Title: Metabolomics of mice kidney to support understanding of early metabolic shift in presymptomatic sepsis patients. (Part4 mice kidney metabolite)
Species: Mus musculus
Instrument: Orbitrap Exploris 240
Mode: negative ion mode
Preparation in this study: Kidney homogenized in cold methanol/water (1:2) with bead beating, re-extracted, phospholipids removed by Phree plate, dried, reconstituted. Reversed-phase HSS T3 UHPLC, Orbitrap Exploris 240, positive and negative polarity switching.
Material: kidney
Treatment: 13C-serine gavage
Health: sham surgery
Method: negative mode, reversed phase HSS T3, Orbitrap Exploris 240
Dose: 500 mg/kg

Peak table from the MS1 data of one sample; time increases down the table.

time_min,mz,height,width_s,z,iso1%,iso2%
11.74,102.934,8.3e4,54,-,-,-
11.74,541.823,3.8e4,7,-,-,-
11.75,754.739,4.0e4,26,-,-,-
11.75,672.780,3.7e4,14,-,-,-
11.76,219.950,1.1e5,7,-,-,-
11.76,680.058,9.0e4,5,1,43,41
11.76,173.876,3.9e4,70,-,-,-
11.77,462.878,7.4e4,12,-,-,-
11.77,670.028,5.6e4,5,1,57,64
11.78,688.752,5.7e4,62,-,-,-
11.78,738.767,4.7e4,68,-,-,-
11.78,104.929,4.7e4,82,-,-,-
11.78,186.853,3.9e4,18,-,-,-
11.80,191.932,4.3e4,54,-,-,-
11.82,223.901,1.0e5,13,-,-,-
11.85,101.981,4.5e4,36,-,-,-
11.87,133.904,4.8e4,253,-,-,-
11.87,146.884,4.3e4,49,-,-,-
11.87,191.946,3.8e4,24,-,-,-
11.88,673.742,4.6e4,82,-,-,-
11.88,538.801,3.7e4,14,-,-,-
11.89,372.901,4.2e4,39,-,-,-
11.92,462.878,7.6e4,7,-,-,-
11.93,622.761,5.3e4,53,-,-,-
11.93,610.810,4.4e4,10,-,-,-
11.96,175.962,4.7e4,33,-,-,-
11.96,204.018,3.8e4,46,-,-,-
11.97,223.901,1.1e5,6,-,-,-
11.97,598.854,4.3e4,75,-,-,-
11.98,454.135,3.8e4,7,-,-,-
11.99,205.014,5.1e4,17,-,-,-
11.99,654.806,5.0e4,28,-,-,-
12.00,149.004,3.8e4,31,-,-,-
12.00,544.819,3.8e4,20,-,-,-
12.01,223.901,8.8e4,4,-,-,-
12.01,278.889,4.2e4,42,-,-,-
12.02,519.778,3.7e4,29,-,-,-
12.03,747.692,4.7e4,85,-,-,-
12.03,619.767,4.4e4,57,-,-,-
12.03,426.829,4.0e4,58,-,-,-
12.05,356.129,7.3e4,5,-,-,-
12.05,262.858,3.7e4,16,-,-,-
12.06,162.934,4.3e4,13,-,-,-
12.08,223.901,1.0e5,4,-,-,-
12.08,178.911,5.2e4,27,-,-,-
12.09,471.837,6.5e4,32,-,-,-
12.10,316.801,5.0e4,206,-,-,-
12.10,557.871,3.6e4,12,-,-,-
12.11,325.906,4.0e4,9,-,-,-
12.11,312.172,3.8e4,7,-,-,-
12.11,474.781,3.7e4,30,-,-,-
12.13,121.913,5.2e4,183,-,-,-
12.13,294.880,4.2e4,109,-,-,-
12.15,672.780,4.5e4,53,-,-,-
12.16,462.878,6.1e4,11,-,-,-
12.17,223.901,1.2e5,30,-,-,-
12.17,227.796,4.7e4,7,-,-,-
12.17,157.863,3.8e4,9,-,-,-
12.17,159.947,3.7e4,8,-,-,-
12.20,402.867,4.2e4,98,-,-,-
12.21,189.858,4.0e4,51,-,-,-
12.22,594.838,3.7e4,26,-,-,-
12.25,175.961,4.3e4,5,-,-,-
12.27,312.836,1.4e5,4,-,-,-
12.27,135.895,4.8e4,91,-,-,-
12.27,413.194,4.6e4,9,-,-,-
12.27,115.903,3.9e4,18,-,-,-
12.28,124.891,4.2e4,29,-,-,-
12.28,418.845,3.8e4,5,-,-,-
12.30,304.914,6.2e4,21,-,-,-
12.30,292.869,5.6e4,61,-,-,-
12.32,189.858,3.9e4,8,-,-,-
12.33,353.849,5.1e4,18,-,-,-
12.34,624.754,4.1e4,65,-,-,-
12.34,349.903,4.0e4,24,-,-,-
12.37,191.946,4.1e4,30,-,-,-
12.38,260.902,4.0e4,82,-,-,-
12.39,454.135,5.3e4,9,-,-,-
12.40,464.164,6.4e4,7,-,-,-
12.42,456.132,5.2e4,5,-,-,-
12.42,308.864,4.0e4,23,-,-,-
12.43,747.692,3.9e4,48,-,-,-
12.44,229.862,5.4e4,27,-,-,-
12.44,201.859,5.1e4,4,-,-,-
12.44,227.796,4.3e4,18,-,-,-
12.44,292.883,4.2e4,11,-,-,-
12.45,219.951,1.2e5,39,-,-,-
12.45,561.865,3.9e4,31,-,-,-
12.46,500.784,3.7e4,3,-,-,-
12.48,486.786,5.6e4,78,-,-,-
12.48,384.874,3.8e4,11,-,-,-
12.49,557.871,4.0e4,28,-,-,-
12.50,219.951,9.4e4,9,-,-,-
12.50,175.962,4.7e4,16,-,-,-
12.50,327.906,4.2e4,8,-,-,-
12.51,124.891,4.0e4,10,-,-,-
12.53,270.971,4.1e4,55,-,-,-
12.54,304.915,4.6e4,12,-,-,-
12.54,754.740,4.3e4,4,-,-,-
12.54,147.939,4.0e4,13,-,-,-
